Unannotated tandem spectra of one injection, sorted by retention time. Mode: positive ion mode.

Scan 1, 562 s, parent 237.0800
m/z | rel. int.
116.968 | 530
134.979 | 82
135.080 | 42
195.036 | 999
219.138 | 71
237.083 | 114

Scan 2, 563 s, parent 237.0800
m/z | rel. int.
139.999 | 53
153.089 | 49
177.016 | 52
179.181 | 66
181.058 | 69
191.079 | 100
193.094 | 45
194.973 | 992
201.161 | 48
209.176 | 57
219.089 | 999

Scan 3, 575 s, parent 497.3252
m/z | rel. int.
309.189 | 45
393.156 | 41
410.202 | 999
411.228 | 43
437.281 | 126
438.258 | 43
439.323 | 134
453.296 | 71
461.338 | 54
479.228 | 542
480.338 | 165

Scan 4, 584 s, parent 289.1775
m/z | rel. int.
106.069 | 60
149.020 | 152
151.087 | 49
215.199 | 55
219.203 | 48
227.138 | 43
229.189 | 118
231.089 | 75
233.037 | 94
243.226 | 137
247.132 | 59
253.227 | 46
261.135 | 108
271.161 | 999
272.220 | 92

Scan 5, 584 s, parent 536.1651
m/z | rel. int.
142.122 | 46
149.045 | 476
167.055 | 172
221.084 | 103
223.063 | 107
239.094 | 65
281.051 | 569
299.061 | 999
341.017 | 68
344.976 | 208
359.028 | 160
415.036 | 457

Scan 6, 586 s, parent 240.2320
m/z | rel. int.
114.130 | 73
139.153 | 44
142.094 | 65
152.145 | 45
156.072 | 61
164.189 | 105
166.125 | 46
168.214 | 55
180.110 | 109
181.137 | 289
182.161 | 281
183.143 | 145
184.093 | 49
194.130 | 79
197.158 | 88
198.111 | 157
198.984 | 96
204.188 | 129
222.136 | 999
223.171 | 307

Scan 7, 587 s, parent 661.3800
m/z | rel. int.
227.191 | 69
252.219 | 140
365.182 | 93
395.108 | 79
413.364 | 73
435.350 | 95
460.269 | 130
477.003 | 85
522.497 | 371
529.435 | 98
531.236 | 148
541.431 | 70
548.453 | 307
549.467 | 140
562.528 | 72
571.994 | 131
573.573 | 118
585.396 | 120
586.656 | 72
587.382 | 114
601.259 | 254
603.402 | 319
610.189 | 87
614.535 | 80
615.946 | 165
617.677 | 122
625.367 | 202
626.569 | 143
629.470 | 102
631.064 | 86
632.692 | 122
633.689 | 278
636.276 | 80
643.451 | 999
644.547 | 939
645.462 | 117

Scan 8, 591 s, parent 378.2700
m/z | rel. int.
210.232 | 41
292.312 | 43
294.268 | 165
295.279 | 125
303.281 | 57
304.252 | 113
332.375 | 51
342.296 | 45
359.097 | 107
360.240 | 999
361.152 | 62

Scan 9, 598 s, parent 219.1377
m/z | rel. int.
97.090 | 71
145.136 | 77
149.101 | 144
159.077 | 247
163.171 | 166
173.187 | 93
177.159 | 118
178.065 | 136
191.212 | 146
201.183 | 999
202.223 | 118

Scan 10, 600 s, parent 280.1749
m/z | rel. int.
89.000 | 331
90.100 | 80
105.073 | 41
123.119 | 83
145.047 | 492
146.042 | 503
149.117 | 88
151.016 | 186
152.002 | 92
155.074 | 50
161.062 | 93
165.132 | 50
167.200 | 41
181.156 | 54
197.151 | 44
203.067 | 47
205.049 | 112
206.045 | 107
207.067 | 398
208.038 | 175
221.219 | 88
223.161 | 161
224.238 | 62
235.125 | 85
238.176 | 46
239.168 | 82
245.183 | 197
249.205 | 59
263.182 | 999
264.158 | 784

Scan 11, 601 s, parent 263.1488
m/z | rel. int.
123.136 | 50
132.133 | 182
141.059 | 446
149.102 | 87
163.083 | 115
175.140 | 58
189.102 | 52
191.141 | 47
203.150 | 49
205.171 | 64
207.113 | 131
217.155 | 999
235.244 | 61
245.193 | 589

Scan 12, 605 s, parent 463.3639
m/z | rel. int.
376.274 | 999
407.186 | 201
445.285 | 223
446.157 | 276

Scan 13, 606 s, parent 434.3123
m/z | rel. int.
376.335 | 368
388.235 | 48
389.323 | 44
393.239 | 40
398.445 | 171
416.268 | 999
417.283 | 190

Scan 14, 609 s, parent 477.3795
m/z | rel. int.
102.104 | 999
250.248 | 64
376.252 | 566
377.274 | 215
378.315 | 102
442.402 | 47
459.281 | 252
460.263 | 211

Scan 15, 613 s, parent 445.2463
m/z | rel. int.
341.091 | 54
385.236 | 54
387.306 | 44
427.264 | 159
428.172 | 800
429.091 | 999

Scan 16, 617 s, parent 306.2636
m/z | rel. int.
145.042 | 71
171.126 | 91
217.070 | 71
222.165 | 64
232.155 | 80
232.977 | 80
249.302 | 44
250.241 | 63
264.263 | 97
274.257 | 76
278.192 | 153
288.170 | 547
289.178 | 999

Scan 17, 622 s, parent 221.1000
m/z | rel. int.
99.046 | 111
121.139 | 44
124.152 | 62
133.055 | 42
135.025 | 131
137.004 | 105
138.176 | 85
147.126 | 74
149.151 | 138
151.134 | 41
161.075 | 115
163.188 | 190
164.098 | 101
165.020 | 324
175.154 | 72
177.212 | 53
179.056 | 277
193.095 | 136
203.147 | 999
204.110 | 43

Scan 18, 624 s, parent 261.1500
m/z | rel. int.
139.075 | 125
173.096 | 41
175.112 | 43
187.112 | 76
189.091 | 47
201.127 | 152
205.086 | 88
215.143 | 785
219.101 | 48
233.154 | 69
243.138 | 978
261.148 | 999

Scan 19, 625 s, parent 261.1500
m/z | rel. int.
139.047 | 117
175.093 | 84
201.174 | 74
205.090 | 115
215.173 | 903
216.996 | 58
219.170 | 78
233.170 | 174
243.184 | 999

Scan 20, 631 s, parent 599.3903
m/z | rel. int.
184.237 | 130
216.107 | 128
224.249 | 142
298.236 | 364
302.260 | 43
383.318 | 59
385.296 | 83
410.239 | 76
460.468 | 999
467.455 | 54
469.447 | 61
499.387 | 174
539.377 | 59
554.469 | 57
555.361 | 42
564.524 | 57
581.310 | 143
582.368 | 118

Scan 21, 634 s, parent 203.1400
m/z | rel. int.
122.059 | 41
133.024 | 226
135.106 | 474
143.063 | 999
149.164 | 42
161.183 | 295
162.073 | 270
169.028 | 116
175.143 | 189
185.121 | 986
186.204 | 62

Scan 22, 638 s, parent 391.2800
m/z | rel. int.
106.889 | 51
109.101 | 51
123.080 | 64
123.117 | 49
137.096 | 48
138.127 | 47
149.023 | 53
149.059 | 72
289.177 | 318
290.158 | 301
292.199 | 58
306.180 | 444
307.184 | 999
321.201 | 53
373.234 | 252

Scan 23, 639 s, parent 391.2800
m/z | rel. int.
113.067 | 205
137.090 | 44
149.000 | 557
167.051 | 144
237.155 | 45
261.172 | 138
279.097 | 639
289.149 | 388
290.205 | 168
306.245 | 110
307.168 | 303
308.201 | 42
331.119 | 72
333.269 | 94
345.299 | 73
349.312 | 51
355.218 | 52
363.336 | 40
372.379 | 42
373.279 | 999
374.236 | 324

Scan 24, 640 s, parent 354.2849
m/z | rel. int.
103.062 | 999
175.100 | 700
336.310 | 306
337.227 | 355

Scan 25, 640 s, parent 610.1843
m/z | rel. int.
149.045 | 421
167.055 | 168
221.084 | 542
225.043 | 67
239.095 | 291
268.979 | 51
281.050 | 290
285.009 | 999
299.061 | 483
344.976 | 166
355.069 | 981
400.984 | 220
415.036 | 92
418.995 | 203

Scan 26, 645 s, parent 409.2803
m/z | rel. int.
185.155 | 50
215.157 | 47
307.202 | 49
335.303 | 44
349.240 | 97
351.227 | 61
356.386 | 61
363.409 | 87
365.075 | 51
373.299 | 74
374.353 | 221
391.296 | 999
392.309 | 585

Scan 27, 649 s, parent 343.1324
m/z | rel. int.
105.014 | 496
221.077 | 221
223.044 | 999
325.139 | 63

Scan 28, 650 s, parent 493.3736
m/z | rel. int.
102.114 | 464
392.257 | 999
393.263 | 200
394.273 | 101
475.374 | 40

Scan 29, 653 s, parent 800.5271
m/z | rel. int.
187.155 | 86
195.179 | 161
345.292 | 92
369.258 | 90
385.435 | 96
459.055 | 101
463.531 | 102
502.328 | 125
541.382 | 92
542.347 | 150
544.353 | 103
561.611 | 97
570.528 | 182
572.920 | 105
589.606 | 174
592.523 | 142
596.752 | 155
598.586 | 117
612.346 | 138
660.204 | 130
670.523 | 175
675.248 | 88
713.504 | 122
714.789 | 370
715.682 | 84
729.496 | 158
740.236 | 115
741.396 | 191
742.347 | 386
743.283 | 108
756.477 | 137
764.511 | 479
765.584 | 548
778.437 | 130
782.569 | 999
783.648 | 651

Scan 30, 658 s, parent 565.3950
m/z | rel. int.
156.118 | 150
174.130 | 278
392.302 | 999
392.925 | 50
547.418 | 587

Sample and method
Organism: Homo sapiens
Mass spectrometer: LTQ Orbitrap Velos
This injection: treatment: icMERS-CoV infection; time: 0 h; material: primary human airway epithelial cells; method: lipidomics, positive mode, LTQ Orbitrap Velos, HSS T3 column; extract: MPLEx chloroform/methanol, organic phase
Title: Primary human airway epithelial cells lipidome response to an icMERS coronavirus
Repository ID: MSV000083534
